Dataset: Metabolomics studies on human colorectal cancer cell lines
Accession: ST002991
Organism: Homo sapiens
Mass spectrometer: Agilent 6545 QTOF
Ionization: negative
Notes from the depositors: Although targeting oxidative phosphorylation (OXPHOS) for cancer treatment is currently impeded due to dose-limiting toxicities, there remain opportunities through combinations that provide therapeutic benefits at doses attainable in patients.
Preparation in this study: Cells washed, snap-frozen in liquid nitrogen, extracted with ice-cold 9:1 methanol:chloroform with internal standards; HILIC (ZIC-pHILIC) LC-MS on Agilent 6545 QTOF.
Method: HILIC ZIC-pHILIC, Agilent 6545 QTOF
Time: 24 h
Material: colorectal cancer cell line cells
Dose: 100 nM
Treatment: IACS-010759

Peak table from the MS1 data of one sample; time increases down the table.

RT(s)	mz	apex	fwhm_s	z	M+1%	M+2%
974	1047.903	2.4e3	26	-	-	-
975	155.947	7.0e3	18	-	-	-
975	156.946	5.4e3	17	-	-	-
975	258.938	3.7e3	7	-	-	-
975	136.951	1.1e4	16	-	-	-
975	235.953	4.4e3	18	-	-	-
975	60.994	3.1e3	15	-	-	-
975	100.934	2.8e3	20	-	-	-
975	544.990	2.4e3	13	-	-	-
975	235.971	2.3e3	11	-	-	-
975	197.022	2.3e3	18	-	-	-
975	311.902	2.2e3	14	-	-	-
976	171.021	9.1e3	14	-	-	-
976	188.939	4.8e3	22	-	-	-
976	331.000	2.8e3	37	-	-	-
976	314.929	2.5e3	22	-	-	-
977	155.962	3.9e3	18	-	-	-
977	132.923	3.1e3	28	-	-	-
977	256.095	2.8e3	19	-	-	-
977	137.936	2.2e3	18	-	-	-
978	418.098	3.8e3	3	-	-	-
979	369.993	4.9e3	11	1	26	-
979	298.990	3.7e3	11	-	-	-
979	231.004	3.2e3	76	-	-	-
979	116.929	2.2e3	24	-	-	-
980	281.002	3.6e3	106	-	-	-
980	351.982	3.3e3	11	-	-	-
980	239.021	2.8e3	16	-	-	-
980	221.012	2.3e3	10	-	-	-
981	259.089	7.2e3	9	-	-	-
981	140.033	4.0e3	11	-	-	-
981	257.925	2.4e3	21	-	-	-
981	299.138	1.1e4	14	-	-	-
981	95.992	6.2e3	108	-	-	-
981	374.093	3.4e3	16	-	-	-
981	196.028	2.6e3	12	-	-	-
981	231.117	2.6e3	13	-	-	-
981	190.998	2.4e3	168	-	-	-
982	101.024	8.1e3	22	-	-	-
982	233.038	3.7e3	34	-	-	-
982	416.111	3.6e3	11	-	-	-
982	259.110	3.3e3	10	-	-	-
982	444.995	2.9e3	11	-	-	-
982	370.015	2.7e3	10	-	-	-
982	187.062	2.3e3	26	-	-	-
983	89.037	1.1e4	18	-	-	-
983	173.045	9.3e3	16	-	-	-
983	113.037	7.0e3	38	-	-	-
983	173.061	5.1e3	12	-	-	-
983	311.109	2.7e3	9	-	-	-
983	430.155	2.7e3	12	-	-	-
983	359.140	2.4e3	12	-	-	-
983	131.047	5.5e3	14	-	-	-
984	242.073	7.9e3	34	-	-	-
984	339.924	5.7e3	49	-	-	-
984	60.010	4.8e3	36	-	-	-
984	101.036	4.3e3	22	-	-	-
984	326.036	4.2e3	9	-	-	-
984	259.056	4.0e3	11	-	-	-
984	394.998	3.9e3	25	-	-	-
984	359.118	3.7e3	13	-	-	-
984	60.019	3.4e3	23	-	-	-
984	130.051	2.9e3	10	-	-	-
984	340.071	2.4e3	11	-	-	-
985	417.186	5.9e3	28	-	-	-
985	417.210	3.8e3	31	-	-	-
985	320.028	2.6e3	14	-	-	-
985	328.904	2.5e3	34	-	-	-
985	191.056	2.3e3	24	-	-	-
985	189.033	4.4e3	24	-	-	-
985	131.061	3.4e3	9	-	-	-
985	438.981	3.0e3	20	-	-	-
985	284.031	2.9e3	32	-	-	-
985	311.188	2.9e3	31	-	-	-
985	436.088	2.8e3	5	-	-	-
985	325.542	2.6e3	7	-	-	-
985	472.157	2.5e3	11	-	-	-
985	325.046	2.3e3	21	-	-	-
986	416.088	7.4e3	47	-	-	-
986	372.021	4.9e3	18	-	-	-
986	458.202	4.3e3	14	-	-	-
986	223.170	2.8e3	48	-	-	-
986	372.043	2.7e3	16	-	-	-
986	333.060	2.5e3	8	-	-	-
986	236.076	2.2e3	25	-	-	-
987	458.177	8.3e3	12	1	23	-
987	120.054	7.6e3	57	-	-	-
987	701.085	4.6e3	18	-	-	-
987	282.058	3.5e3	11	-	-	-
987	238.126	2.9e3	55	-	-	-
987	99.045	2.4e3	10	-	-	-
987	491.079	2.2e3	16	-	-	-
987	189.076	7.0e3	21	-	-	-
987	344.036	4.9e3	23	-	-	-
987	418.098	4.2e3	15	-	-	-
987	1030.147	3.9e3	18	1	44	-
987	122.033	3.1e3	20	-	-	-
987	302.118	2.8e3	12	-	-	-
987	252.034	2.7e3	13	-	-	-
987	469.094	2.6e3	17	-	-	-
987	360.032	2.5e3	25	-	-	-
987	353.100	2.4e3	11	-	-	-
987	166.069	2.3e3	23	-	-	-
987	372.097	2.2e3	40	-	-	-
988	311.167	6.3e3	32	-	-	-
988	360.009	4.3e3	23	-	-	-
988	282.033	4.0e3	26	-	-	-
988	330.058	3.0e3	9	-	-	-
988	297.152	2.6e3	32	-	-	-
988	171.077	2.4e3	26	-	-	-
988	170.062	2.4e3	20	-	-	-
988	288.995	2.4e3	28	-	-	-
989	361.027	8.4e3	25	-	-	-
989	350.060	6.2e3	25	-	-	-
989	302.098	5.6e3	11	-	-	-
989	252.014	5.5e3	19	-	-	-
989	695.077	3.8e3	16	-	-	-
989	208.027	2.6e3	23	-	-	-
989	164.035	2.2e3	31	-	-	-
989	362.008	3.6e3	22	-	-	-
989	144.081	3.5e3	17	-	-	-
989	342.023	3.4e3	22	-	-	-
989	325.204	2.5e3	25	-	-	-
989	342.045	2.4e3	20	-	-	-
990	231.081	1.1e4	13	-	-	-
990	435.105	6.5e3	7	-	-	-
990	658.125	5.8e3	17	-	-	-
990	170.046	5.3e3	16	-	-	-
990	445.080	2.4e3	24	-	-	-
990	333.056	2.3e3	19	-	-	-
990	347.101	2.2e3	14	-	-	-
991	673.096	3.3e3	18	-	-	-
991	366.012	2.5e3	22	-	-	-
991	547.193	2.4e3	18	-	-	-
991	322.089	2.2e3	22	-	-	-
991	1008.166	4.5e3	16	-	-	-
991	205.052	4.5e3	34	-	-	-
991	463.091	3.6e3	26	-	-	-
991	302.045	3.1e3	13	-	-	-
991	100.077	2.4e3	18	-	-	-
991	87.069	2.3e3	24	-	-	-
992	144.046	4.3e3	40	-	-	-
992	199.072	2.9e3	23	-	-	-
992	391.091	2.2e3	27	-	-	-
993	144.066	7.6e3	20	-	-	-
993	986.185	6.2e3	15	1	48	-
993	329.088	5.8e3	32	-	-	-
993	680.106	4.4e3	20	1	59	-
993	87.057	3.9e3	20	-	-	-
993	488.026	3.7e3	16	-	-	-
993	494.125	3.3e3	16	-	-	-
993	184.126	2.3e3	20	-	-	-
993	198.088	5.3e3	20	-	-	-
993	330.061	3.4e3	9	-	-	-
993	366.041	3.0e3	20	-	-	-
993	197.073	2.6e3	22	-	-	-
993	162.048	2.5e3	12	-	-	-
993	651.141	2.2e3	11	-	-	-
994	964.203	9.2e3	14	1	43	27
994	210.088	7.9e3	18	-	-	-
994	273.111	5.6e3	9	-	-	-
994	210.106	3.7e3	19	-	-	-
994	651.112	3.6e3	17	-	-	-
994	611.141	3.1e3	13	-	-	-
994	112.040	2.9e3	16	-	-	-
994	295.023	2.8e3	12	-	-	-
994	152.535	2.5e3	20	-	-	-
994	95.953	2.4e3	18	-	-	-
995	177.034	9.1e3	14	-	-	-
995	283.048	7.1e3	34	-	-	-
995	262.087	6.3e3	19	-	-	-
995	326.033	4.1e3	45	-	-	-
995	659.119	3.5e3	14	-	-	-
995	638.140	2.5e3	13	-	-	-
995	199.090	2.2e3	22	-	-	-
995	288.084	8.4e3	20	-	-	-
995	942.221	5.9e3	13	1	46	-
995	177.050	4.6e3	14	-	-	-
995	185.056	4.3e3	19	-	-	-
995	310.077	4.1e3	20	-	-	-
995	216.099	3.9e3	19	-	-	-
995	659.151	3.6e3	11	-	-	-
995	529.044	3.4e3	16	-	-	-
995	155.097	3.1e3	19	-	-	-
995	153.082	2.8e3	19	-	-	-
996	161.060	1.1e4	31	-	-	-
996	329.060	7.0e3	24	-	-	-
996	435.105	6.0e3	7	-	-	-
996	141.067	4.6e3	19	-	-	-
996	198.105	2.7e3	18	-	-	-
996	226.083	2.6e3	20	-	-	-
997	254.097	6.6e3	20	-	-	-
997	153.066	5.5e3	19	-	-	-
997	155.082	5.5e3	18	-	-	-
997	99.069	3.9e3	18	-	-	-
997	181.061	3.4e3	19	-	-	-
997	309.039	3.3e3	17	-	-	-
997	243.061	3.2e3	20	-	-	-
997	616.160	2.7e3	12	-	-	-
997	481.107	2.4e3	21	-	-	-
997	141.081	2.3e3	20	-	-	-
997	313.034	2.2e3	16	-	-	-
998	321.107	6.4e3	20	-	-	-
998	197.056	5.2e3	21	-	-	-
998	184.109	4.3e3	19	-	-	-
998	170.998	3.9e3	14	-	-	-
998	483.732	2.5e3	22	-	-	-
998	99.056	6.7e3	21	-	-	-
998	261.091	6.3e3	17	-	-	-
998	86.024	3.7e3	22	-	-	-
998	255.081	2.8e3	16	-	-	-
998	282.055	2.3e3	14	-	-	-
999	160.007	1.0e4	19	-	-	-
999	228.116	7.1e3	20	-	-	-
999	160.023	4.6e3	22	-	-	-
999	242.096	3.6e3	20	-	-	-
999	410.050	3.4e3	18	-	-	-
999	274.093	3.0e3	19	-	-	-
999	243.081	2.8e3	10	-	-	-
999	171.013	2.3e3	8	-	-	-
1000	260.107	5.6e3	11	-	-	-
1000	331.000	2.4e3	20	-	-	-
1000	1125.284	2.4e3	9	-	-	-
1000	261.072	9.4e3	18	-	-	-
1001	547.166	4.3e3	23	-	-	-
1002	818.205	5.9e3	9	1	39	22
1002	204.054	3.5e3	18	-	-	-
1002	840.187	4.4e3	11	1	39	-
1002	206.012	3.6e3	11	-	-	-
1002	1147.265	2.8e3	8	-	-	-
1003	796.223	5.8e3	10	1	42	26
1003	130.062	5.1e3	24	-	-	-
1003	128.021	4.0e3	8	-	-	-
1003	468.152	3.3e3	13	-	-	-
1004	489.141	7.8e3	13	1	27	-
1004	468.127	6.0e3	14	1	35	-
1004	862.168	4.0e3	10	-	-	-
1004	533.104	3.7e3	11	-	-	-
1004	373.082	3.2e3	19	-	-	-
1004	110.985	3.1e3	10	-	-	-
1004	111.001	2.9e3	45	-	-	-
1004	382.100	2.7e3	14	-	-	-
1004	162.023	1.1e4	15	-	-	-
1004	162.040	6.6e3	11	-	-	-
1004	418.096	3.2e3	6	-	-	-
1004	1001.267	2.4e3	9	-	-	-
1004	176.027	2.3e3	18	-	-	-
1004	295.093	2.2e3	12	-	-	-
1005	511.123	7.8e3	13	1	25	-
1005	694.187	3.7e3	10	-	-	-
1005	130.076	2.6e3	22	-	-	-
1006	235.007	2.3e3	25	-	-	-
1006	157.014	2.2e3	18	-	-	-
1006	179.072	7.9e3	15	-	-	-
1006	115.016	7.6e3	16	-	-	-
1006	189.033	3.3e3	18	-	-	-
1006	118.952	3.1e3	17	-	-	-
1006	477.728	2.2e3	46	-	-	-
1007	394.997	3.6e3	35	-	-	-
1007	310.124	2.8e3	24	-	-	-
1007	133.014	2.5e3	18	-	-	-
1007	267.159	2.5e3	28	-	-	-
1008	265.082	4.2e3	12	-	-	-
1008	344.999	2.5e3	26	-	-	-
1008	154.062	2.5e3	10	-	-	-
1009	195.067	5.6e3	18	-	-	-
1009	219.050	3.0e3	21	-	-	-
1009	154.034	2.4e3	20	-	-	-
1009	471.086	2.3e3	14	-	-	-
1009	260.036	2.2e3	14	-	-	-
1010	449.105	3.6e3	11	-	-	-
1010	548.188	3.0e3	10	-	-	-
1010	280.055	2.8e3	14	-	-	-
1010	183.062	2.6e3	18	-	-	-
1011	60.994	6.9e3	20	-	-	-
1011	152.012	6.3e3	18	-	-	-
1011	280.035	5.5e3	11	-	-	-
1011	61.003	4.1e3	18	-	-	-
1011	239.158	2.8e3	58	-	-	-
1011	444.994	2.3e3	24	-	-	-
1012	373.084	3.5e3	20	-	-	-
1012	100.986	2.5e3	17	-	-	-
1012	427.122	2.4e3	9	-	-	-
1012	180.968	2.3e3	5	-	-	-
1012	123.993	9.4e3	20	-	-	-
1012	147.029	6.1e3	22	-	-	-
1012	180.952	4.7e3	16	-	-	-
1013	122.998	8.3e3	20	-	-	-
1013	174.950	5.7e3	20	-	-	-
1013	534.158	4.1e3	10	-	-	-
1013	603.986	2.2e3	4	-	-	-
1014	231.004	2.8e3	39	-	-	-
1014	531.154	2.3e3	17	-	-	-
1014	695.239	2.3e3	11	-	-	-
1015	373.080	3.4e3	7	-	-	-
1015	152.027	3.3e3	11	-	-	-
1016	167.051	7.5e3	11	-	-	-
1016	245.062	3.4e3	18	-	-	-
1017	177.056	1.0e4	18	-	-	-
1017	351.093	5.7e3	14	-	-	-
1017	174.963	3.6e3	3	-	-	-
1017	864.275	2.7e3	9	-	-	-
1018	681.212	5.1e3	10	1	25	-
1018	328.126	3.9e3	4	-	-	-
1018	339.924	3.6e3	67	-	-	-
1018	351.114	3.4e3	14	-	-	-
1018	703.193	3.1e3	11	1	33	-
1018	872.229	2.8e3	11	1	40	-
1019	329.113	8.5e3	16	-	-	-
1019	168.043	7.9e3	24	1	16	-
1019	100.041	3.8e3	24	-	-	-
1019	498.146	3.4e3	13	-	-	-
1019	191.072	3.3e3	18	-	-	-
1019	418.098	3.0e3	9	-	-	-
1020	129.053	5.7e3	26	-	-	-
1020	265.020	2.5e3	13	-	-	-
1021	667.180	2.8e3	11	1	33	-
1021	129.038	1.1e4	24	-	-	-
1021	520.153	3.3e3	4	-	-	-
1021	850.246	2.9e3	11	1	38	-
1022	293.098	8.7e3	14	1	14	-
1022	85.030	6.8e3	50	-	-	-
1022	191.055	6.3e3	16	-	-	-
1022	86.011	3.3e3	6	-	-	-
1022	131.035	2.8e3	25	-	-	-
1022	542.109	2.2e3	16	-	-	-
1023	293.118	4.7e3	15	-	-	-
1023	689.165	4.1e3	11	-	-	-
1023	711.145	2.9e3	13	-	-	-
1023	193.035	2.5e3	28	-	-	-
1023	300.048	2.3e3	17	-	-	-
1023	1067.044	5.3e3	21	-	-	-
1023	506.095	2.3e3	8	-	-	-
1024	520.128	6.0e3	14	-	-	-
1024	129.019	5.6e3	22	-	-	-
1024	519.144	3.3e3	14	-	-	-
1024	85.041	3.3e3	67	-	-	-
1024	688.179	2.7e3	11	-	-	-
1025	328.129	3.8e3	4	-	-	-
1025	327.131	3.8e3	20	-	-	-
1025	175.060	3.1e3	18	-	-	-
1025	130.051	8.8e3	15	-	-	-
1025	103.072	6.0e3	25	-	-	-
1025	359.066	5.4e3	13	-	-	-
1025	320.010	2.4e3	8	-	-	-
1026	103.060	1.1e4	24	-	-	-
1026	292.114	8.8e3	16	-	-	-
1026	528.081	4.4e3	12	-	-	-
1026	130.064	3.9e3	18	-	-	-
1027	359.044	1.1e4	11	1	16	-
1027	417.094	9.5e3	7	-	-	-
1027	314.116	9.3e3	18	-	-	-
1027	292.134	5.7e3	16	-	-	-
1027	527.095	3.6e3	11	-	-	-
1027	595.057	3.2e3	14	-	-	-
1027	337.083	6.8e3	11	-	-	-
1027	550.060	2.5e3	9	-	-	-
1028	145.014	2.7e3	14	-	-	-
1028	114.020	2.6e3	15	-	-	-
1029	336.079	8.7e3	15	-	-	-
1029	617.044	3.3e3	15	-	-	-
1029	327.124	3.2e3	5	-	-	-
1029	639.019	2.7e3	12	-	-	-
1029	484.064	2.2e3	7	-	-	-
1030	336.099	5.1e3	12	-	-	-
1030	358.059	2.5e3	18	-	-	-
1030	286.060	2.5e3	21	-	-	-
1030	156.030	2.3e3	21	-	-	-
1031	504.129	5.2e3	12	1	35	-
1031	294.981	2.3e3	35	-	-	-
1031	291.151	4.1e3	15	-	-	-
1031	315.024	3.8e3	12	-	-	-
1031	358.065	2.6e3	11	-	-	-
1031	315.043	2.2e3	6	-	-	-
1032	108.026	3.7e3	13	-	-	-
1032	594.070	3.1e3	14	-	-	-
1033	448.003	7.4e3	17	-	-	-
1033	483.072	3.4e3	13	-	-	-
1033	448.025	3.1e3	9	-	-	-
1033	288.074	2.8e3	7	-	-	-
1033	335.115	2.7e3	11	-	-	-
1033	291.130	7.7e3	14	-	-	-
1033	293.041	5.1e3	14	-	-	-
1033	161.061	4.3e3	38	-	-	-
1033	320.027	2.8e3	14	-	-	-
1034	313.133	9.0e3	13	-	-	-
1034	616.055	5.0e3	12	-	-	-
1034	335.094	4.9e3	15	-	-	-
1034	84.046	4.0e3	19	-	-	-
1034	594.994	3.5e3	17	-	-	-
1034	327.130	3.3e3	9	-	-	-
1034	288.077	2.9e3	5	-	-	-
1034	503.143	2.2e3	12	-	-	-
1035	84.057	2.4e3	24	-	-	-
1035	603.984	2.2e3	14	-	-	-
1035	109.041	9.1e3	16	-	-	-
1035	167.060	9.0e3	18	-	-	-
1035	109.054	3.9e3	16	-	-	-
1035	460.108	2.8e3	11	-	-	-
1036	108.013	5.8e3	18	-	-	-
